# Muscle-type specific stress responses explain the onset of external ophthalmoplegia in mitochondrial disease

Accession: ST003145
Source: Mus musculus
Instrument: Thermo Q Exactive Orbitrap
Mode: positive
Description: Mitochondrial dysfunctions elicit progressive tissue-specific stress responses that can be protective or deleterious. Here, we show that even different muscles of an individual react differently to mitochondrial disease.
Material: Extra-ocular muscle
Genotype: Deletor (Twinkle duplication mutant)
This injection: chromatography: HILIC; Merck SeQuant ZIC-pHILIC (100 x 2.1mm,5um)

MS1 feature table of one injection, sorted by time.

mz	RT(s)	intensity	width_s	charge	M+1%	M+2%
159.065	257	6.9e5	10	-	-	-
124.039	257	1.9e5	9	-	-	-
199.073	258	1.3e6	12	-	-	-
260.160	258	7.1e5	19	-	-	-
207.134	258	6.9e5	8	-	-	-
176.092	258	5.7e5	20	-	-	-
183.042	258	4.4e5	8	-	-	-
136.062	258	4.2e5	10	-	-	-
101.071	258	2.7e5	13	-	-	-
202.203	258	2.3e5	8	-	-	-
194.139	258	2.0e5	7	-	-	-
170.092	258	1.9e5	15	-	-	-
73.040	258	1.6e5	7	-	-	-
223.108	258	1.0e5	8	-	-	-
125.062	258	1.0e5	9	-	-	-
120.091	258	9.0e4	53	-	-	-
59.061	260	8.8e5	9	-	-	-
148.133	260	7.9e5	33	-	-	-
169.061	260	7.6e5	12	-	-	-
139.075	260	6.1e5	8	-	-	-
138.066	260	5.5e5	39	-	-	-
126.055	260	5.0e5	9	-	-	-
128.107	260	4.7e5	22	-	-	-
158.118	260	4.1e5	15	-	-	-
312.362	260	3.6e5	21	-	-	-
208.064	260	3.4e5	8	-	-	-
167.074	260	3.1e5	9	-	-	-
155.082	260	1.7e5	7	-	-	-
97.076	260	1.5e5	12	-	-	-
237.133	260	1.2e5	7	-	-	-
79.042	260	1.1e5	7	-	-	-
166.086	261	1.9e6	12	-	-	-
156.102	261	1.5e6	10	1	15	-
142.072	261	1.4e6	10	-	-	-
60.045	261	6.9e5	14	-	-	-
157.086	261	5.2e5	10	-	-	-
140.082	261	4.4e5	12	-	-	-
166.107	261	4.0e5	12	-	-	-
168.066	261	3.6e5	10	-	-	-
151.097	261	3.5e5	71	-	-	-
149.071	261	2.5e5	12	-	-	-
384.214	261	2.0e5	19	-	-	-
138.091	261	2.0e5	9	-	-	-
150.055	261	1.7e5	5	-	-	-
152.092	261	1.6e5	8	-	-	-
202.102	261	1.6e5	19	-	-	-
169.097	261	1.3e5	9	-	-	-
140.107	261	1.0e5	14	-	-	-
107.070	261	9.5e4	13	-	-	-
174.113	262	1.9e6	12	1	10	-
187.108	262	5.9e5	13	-	-	-
192.069	262	2.5e5	11	-	-	-
170.081	262	2.1e5	15	-	-	-
144.102	262	1.9e5	18	-	-	-
378.145	262	1.6e5	12	-	-	-
277.176	262	1.6e5	6	-	-	-
136.039	262	1.3e5	14	-	-	-
70.065	262	1.2e5	18	-	-	-
200.092	262	1.1e5	12	-	-	-
214.107	262	1.0e5	14	-	-	-
205.143	263	2.6e5	86	-	-	-
275.196	263	2.5e5	16	-	-	-
167.107	263	2.0e5	60	-	-	-
128.071	263	1.8e5	32	-	-	-
175.096	263	1.4e5	16	-	-	-
188.092	263	1.2e5	39	-	-	-
192.123	263	1.2e5	14	-	-	-
210.135	264	1.5e6	13	1	9	-
106.086	264	1.1e6	11	-	-	-
102.091	264	9.6e5	12	-	-	-
88.076	264	8.7e5	125	-	-	-
116.107	264	7.7e5	21	-	-	-
338.342	264	6.3e5	65	1	32	-
393.116	264	5.3e5	13	-	-	-
212.103	264	1.4e5	19	-	-	-
99.044	264	1.2e5	13	-	-	-
182.081	264	1.2e5	12	-	-	-
246.134	264	1.2e5	48	-	-	-
166.144	264	1.1e5	56	-	-	-
290.160	264	1.1e5	22	-	-	-
156.063	264	9.3e4	8	-	-	-
181.086	264	9.1e4	11	-	-	-
355.160	265	2.0e6	14	1	16	-
337.149	265	1.3e6	13	1	14	-
372.186	265	1.2e6	12	1	17	-
377.142	265	8.8e5	14	-	-	-
458.223	265	3.6e5	15	-	-	-
174.149	265	3.4e5	33	-	-	-
196.118	265	3.1e5	14	-	-	-
200.128	265	3.0e5	18	-	-	-
172.097	265	2.7e5	50	-	-	-
714.468	265	2.7e5	49	-	-	-
60.056	265	2.3e5	111	-	-	-
262.145	265	2.0e5	9	-	-	-
202.162	265	2.0e5	11	-	-	-
232.081	265	1.8e5	12	-	-	-
179.091	265	1.7e5	12	-	-	-
266.177	265	1.7e5	12	-	-	-
403.237	265	1.6e5	19	-	-	-
169.122	265	1.3e5	57	-	-	-
264.124	265	1.2e5	53	-	-	-
283.042	265	1.2e5	13	-	-	-
116.071	267	8.3e5	27	-	-	-
219.086	267	4.3e5	12	-	-	-
270.315	267	3.0e5	32	-	-	-
208.133	267	1.8e5	14	-	-	-
186.222	267	1.5e5	15	-	-	-
143.082	267	1.3e5	18	-	-	-
151.062	267	1.2e5	14	-	-	-
212.128	267	9.3e4	12	-	-	-
206.081	267	8.9e4	8	-	-	-
195.123	268	9.6e5	21	-	-	-
160.097	268	6.1e5	16	-	-	-
146.980	268	4.9e5	132	-	-	-
121.051	268	1.7e5	11	-	-	-
215.103	268	1.2e5	27	-	-	-
162.149	268	8.9e4	8	-	-	-
134.060	269	8.8e5	13	-	-	-
73.065	269	1.9e5	83	-	-	-
472.202	269	1.8e5	14	-	-	-
204.123	269	1.8e5	43	-	-	-
271.319	269	1.3e5	15	-	-	-
118.082	269	1.2e5	30	-	-	-
408.209	269	1.1e5	42	-	-	-
244.191	269	9.3e4	42	-	-	-
259.154	269	9.3e4	48	-	-	-
332.331	270	1.2e6	34	1	27	-
147.076	270	9.2e5	13	-	-	-
178.107	270	3.8e5	16	-	-	-
217.107	270	2.6e5	107	-	-	-
217.118	270	2.0e5	18	-	-	-
222.170	270	2.0e5	23	-	-	-
188.201	270	1.5e5	20	-	-	-
430.389	270	1.5e5	22	-	-	-
274.165	270	1.2e5	14	-	-	-
241.143	270	1.1e5	29	-	-	-
95.024	270	1.1e5	33	-	-	-
400.244	270	9.7e4	27	-	-	-
252.109	271	1.6e5	16	-	-	-
327.122	271	1.5e5	15	-	-	-
111.055	271	1.1e5	25	-	-	-
223.133	271	1.0e5	23	-	-	-
155.107	271	9.1e4	43	-	-	-
117.066	272	2.4e5	14	-	-	-
105.074	272	1.8e5	56	-	-	-
244.154	274	8.4e5	19	-	-	-
162.076	274	4.8e5	20	-	-	-
132.077	274	3.9e5	5	-	-	-
228.196	274	3.6e5	102	-	-	-
145.050	274	2.2e5	19	-	-	-
123.040	274	1.3e5	42	-	-	-
165.091	274	1.1e5	39	-	-	-
181.053	275	2.5e5	13	-	-	-
248.113	275	1.3e5	15	-	-	-
176.082	275	1.0e5	6	-	-	-
321.246	275	9.0e4	39	-	-	-
249.144	276	4.0e5	16	-	-	-
266.139	276	2.1e5	21	-	-	-
148.043	276	1.1e5	20	-	-	-
320.145	276	1.1e5	32	-	-	-
186.076	276	9.4e4	20	-	-	-
59.061	277	1.1e6	25	-	-	-
214.155	277	2.1e5	15	-	-	-
274.187	277	1.2e5	13	-	-	-
92.016	277	1.1e5	9	-	-	-
239.128	277	9.4e4	23	-	-	-
75.055	278	1.7e5	14	-	-	-
253.118	278	1.3e5	28	-	-	-
203.179	278	1.2e5	12	-	-	-
245.158	278	1.2e5	15	-	-	-
102.055	278	1.0e5	18	-	-	-
168.138	278	9.5e4	26	-	-	-
200.165	280	5.4e5	30	-	-	-
278.160	280	1.0e5	34	-	-	-
130.159	281	1.2e6	63	-	-	-
130.123	281	4.3e5	26	-	-	-
171.102	281	1.1e5	76	-	-	-
136.076	281	1.1e5	39	-	-	-
320.243	282	5.9e5	26	-	-	-
158.154	282	5.9e5	91	-	-	-
323.181	282	4.6e5	27	-	-	-
284.162	282	1.3e5	23	-	-	-
220.204	282	1.1e5	11	-	-	-
311.127	283	3.0e5	22	-	-	-
185.100	283	2.2e5	20	-	-	-
196.170	283	2.1e5	27	-	-	-
401.114	283	1.7e5	21	-	-	-
246.114	283	1.6e5	20	-	-	-
137.081	283	1.5e5	16	-	-	-
72.044	283	1.2e5	49	-	-	-
332.185	283	1.0e5	47	-	-	-
204.087	283	8.9e4	28	-	-	-
160.133	284	8.4e5	41	1	9	-
175.108	284	2.1e5	32	-	-	-
209.154	284	1.9e5	61	-	-	-
152.071	284	1.4e5	35	-	-	-
206.048	284	1.2e5	13	-	-	-
155.081	284	1.0e5	15	-	-	-
181.122	284	9.4e4	39	-	-	-
134.027	285	1.1e6	16	1	5	-
258.074	285	7.2e5	23	1	12	-
158.081	285	3.3e5	86	-	-	-
181.064	285	1.5e5	9	-	-	-
180.159	285	1.3e5	29	-	-	-
169.086	285	1.3e5	74	-	-	-
196.064	285	1.3e5	26	-	-	-
184.097	287	2.1e6	23	-	-	-
461.210	287	3.4e5	19	1	23	-
98.024	287	1.4e5	25	-	-	-
245.150	287	1.3e5	36	-	-	-
236.113	287	1.2e5	20	-	-	-
227.200	287	9.3e4	34	-	-	-
253.165	287	9.3e4	28	-	-	-
220.107	288	4.5e5	22	-	-	-
221.116	288	2.5e5	25	-	-	-
149.023	288	1.5e5	53	-	-	-
220.030	288	1.1e5	13	-	-	-
267.159	288	9.2e4	40	-	-	-
172.133	289	2.2e5	81	-	-	-
284.331	289	1.9e5	33	-	-	-
91.054	289	1.3e5	14	-	-	-
265.176	289	1.2e5	23	-	-	-
244.227	289	9.1e4	42	-	-	-
252.163	290	9.9e5	19	-	-	-
98.060	290	1.2e5	14	-	-	-
220.100	290	1.1e5	12	-	-	-
172.119	290	1.1e5	35	-	-	-
304.316	290	1.0e5	19	-	-	-
240.102	291	2.2e5	15	-	-	-
220.205	291	9.4e4	9	-	-	-
74.060	292	6.4e5	37	-	-	-
158.092	292	2.0e5	18	-	-	-
402.358	294	2.3e5	37	1	32	-
122.081	294	1.3e5	15	-	-	-
85.028	294	1.3e5	20	-	-	-
212.237	294	9.8e4	26	-	-	-
195.138	294	8.9e4	54	-	-	-
59.061	295	1.1e6	23	-	-	-
110.060	295	3.4e5	15	-	-	-
132.066	295	2.9e5	44	-	-	-
173.081	295	2.3e5	30	-	-	-
260.095	295	1.4e5	11	-	-	-
189.087	295	1.2e5	28	-	-	-
123.079	295	1.0e5	42	-	-	-
206.102	295	8.9e4	22	-	-	-
58.065	296	2.7e5	71	-	-	-
391.284	296	1.4e5	55	-	-	-
315.158	296	1.2e5	29	-	-	-
182.048	297	3.5e5	30	-	-	-
232.144	297	2.1e5	20	-	-	-
304.318	297	1.4e5	14	-	-	-
202.172	297	1.2e5	9	-	-	-
376.233	298	7.6e5	40	-	-	-
306.307	298	4.6e5	32	-	-	-
216.159	298	9.2e4	47	-	-	-
113.035	299	1.8e5	15	-	-	-
230.085	299	1.4e5	16	-	-	-
232.170	299	9.3e4	11	-	-	-
91.054	301	1.5e5	28	-	-	-
313.176	301	1.2e5	46	-	-	-
159.157	302	9.3e4	46	-	-	-
239.139	303	1.8e6	117	-	-	-
82.053	303	1.5e6	20	-	-	-
194.085	303	1.4e6	91	-	-	-
213.098	303	6.9e5	151	-	-	-
214.091	303	5.6e5	133	-	-	-
253.128	303	4.6e5	15	-	-	-
205.118	303	3.7e5	33	-	-	-
143.070	303	3.3e5	29	-	-	-
183.102	303	2.6e5	105	-	-	-
234.133	303	2.4e5	90	-	-	-
276.126	303	2.0e5	19	-	-	-
193.134	303	2.0e5	54	-	-	-
114.091	303	1.9e5	93	-	-	-
377.236	303	1.5e5	36	-	-	-
177.087	303	1.5e5	15	-	-	-
241.203	303	1.4e5	8	-	-	-
141.113	303	1.4e5	26	-	-	-
143.107	303	1.3e5	30	-	-	-
288.253	303	1.1e5	53	-	-	-
158.096	303	8.9e4	16	-	-	-
252.108	304	2.2e5	16	-	-	-
245.125	304	1.1e5	14	-	-	-
185.092	306	1.3e5	19	-	-	-
247.116	306	9.5e4	7	-	-	-
154.086	306	8.9e4	20	-	-	-
60.045	308	3.7e5	18	-	-	-
103.039	309	1.7e5	20	-	-	-
299.258	309	1.0e5	53	-	-	-
199.169	309	9.6e4	51	-	-	-
309.227	309	9.3e4	48	-	-	-
139.131	310	8.3e5	37	1	8	-
103.050	310	1.8e5	14	-	-	-
168.033	310	1.4e5	25	-	-	-
290.135	311	1.2e5	6	-	-	-
121.101	311	8.9e4	32	-	-	-
179.118	312	1.6e5	14	-	-	-
304.175	312	1.1e5	22	-	-	-
260.149	312	1.1e5	42	-	-	-
178.053	313	7.2e5	25	-	-	-
183.106	313	4.0e5	22	-	-	-
104.107	313	3.9e5	9	-	-	-
136.022	313	2.9e5	13	-	-	-
166.079	313	2.6e5	23	-	-	-
136.056	313	2.1e5	16	-	-	-
215.103	313	1.6e5	14	-	-	-
268.116	315	1.8e6	20	-	-	-
171.076	315	1.3e6	39	1	10	-
147.065	315	6.8e5	16	-	-	-
268.059	315	2.9e5	23	-	-	-
119.035	315	2.2e5	9	-	-	-
160.062	315	2.1e5	27	-	-	-
57.034	315	1.8e5	6	-	-	-
118.082	315	9.6e4	18	-	-	-
133.049	315	9.0e4	26	-	-	-
176.128	316	9.2e4	27	-	-	-
230.139	317	1.2e6	23	1	15	-
86.096	317	5.0e5	22	-	-	-
119.070	317	4.5e5	26	-	-	-
267.638	317	1.6e5	17	-	-	-
279.159	317	1.6e5	46	-	-	-
178.072	317	1.4e5	22	-	-	-
306.264	317	1.1e5	13	-	-	-
388.342	317	1.1e5	9	-	-	-
419.131	318	4.7e5	44	1	19	-
149.117	318	3.3e5	78	-	-	-
103.039	318	3.2e5	13	-	-	-
246.145	318	2.1e5	26	-	-	-
132.077	318	2.0e5	21	-	-	-
141.091	318	1.5e5	14	-	-	-
257.113	318	1.5e5	23	-	-	-
69.033	318	1.1e5	10	-	-	-
276.180	319	1.3e6	26	1	16	-
59.061	319	1.1e6	8	-	-	-
215.139	319	5.1e5	24	-	-	-
461.181	319	4.0e5	26	-	-	-
167.091	319	2.6e5	14	-	-	-
57.034	319	2.0e5	13	-	-	-
89.060	319	1.6e5	19	-	-	-
71.013	319	1.6e5	10	-	-	-
57.033	319	1.3e5	20	-	-	-
309.130	319	1.2e5	26	-	-	-
165.080	319	1.1e5	23	-	-	-
85.040	319	8.9e4	12	-	-	-
82.053	320	1.6e6	7	-	-	-
123.117	320	5.7e5	27	-	-	-
67.025	320	4.0e5	22	-	-	-
119.035	320	3.4e5	15	-	-	-
301.139	320	3.3e5	33	-	-	-
87.044	320	2.6e5	26	-	-	-
73.028	320	2.4e5	16	-	-	-
139.073	320	2.2e5	13	-	-	-
211.133	320	1.2e5	35	-	-	-
267.755	320	1.1e5	19	-	-	-
189.149	320	9.7e4	60	-	-	-
268.080	322	4.6e5	21	-	-	-
268.132	322	3.9e5	15	-	-	-
173.092	322	3.5e5	26	-	-	-
61.029	322	1.7e5	13	-	-	-
294.100	322	1.6e5	16	-	-	-
170.118	322	1.2e5	35	-	-	-
171.138	322	1.1e5	57	-	-	-
164.056	322	9.3e4	12	-	-	-
112.087	323	4.0e5	84	-	-	-
268.219	323	3.4e5	8	-	-	-
162.112	323	1.7e5	19	-	-	-
201.112	323	1.4e5	60	-	-	-
99.055	323	1.3e5	28	-	-	-
366.121	323	1.1e5	12	-	-	-
180.102	323	1.0e5	77	-	-	-
61.028	323	1.0e5	19	-	-	-
268.168	323	9.3e4	8	-	-	-
268.140	324	2.4e5	13	-	-	-
141.113	324	1.3e5	23	-	-	-
214.099	324	9.5e4	19	-	-	-
140.071	324	8.9e4	39	-	-	-
59.061	325	9.1e5	7	-	-	-
506.235	325	1.4e5	24	-	-	-
149.092	326	4.3e5	10	-	-	-
168.102	326	1.5e5	12	-	-	-
143.070	326	9.4e4	14	-	-	-
128.107	327	2.9e5	16	-	-	-
481.187	327	1.3e5	21	-	-	-
195.088	327	1.2e5	23	-	-	-
184.170	329	9.5e5	35	1	15	-
124.112	329	8.6e5	15	-	-	-
144.066	329	4.8e5	56	-	-	-
584.196	329	4.6e5	14	1	27	-
142.086	329	4.1e5	43	-	-	-
132.066	329	3.5e5	29	-	-	-
313.175	329	1.1e5	46	-	-	-
169.122	329	1.0e5	14	-	-	-
112.050	329	9.0e4	7	-	-	-
156.102	330	1.1e5	21	-	-	-
420.163	330	1.1e5	16	-	-	-
362.157	330	8.9e4	9	-	-	-
139.042	331	2.1e5	16	-	-	-
472.175	331	9.3e4	20	-	-	-
139.050	332	1.2e6	15	1	7	-
189.149	332	1.0e5	25	-	-	-
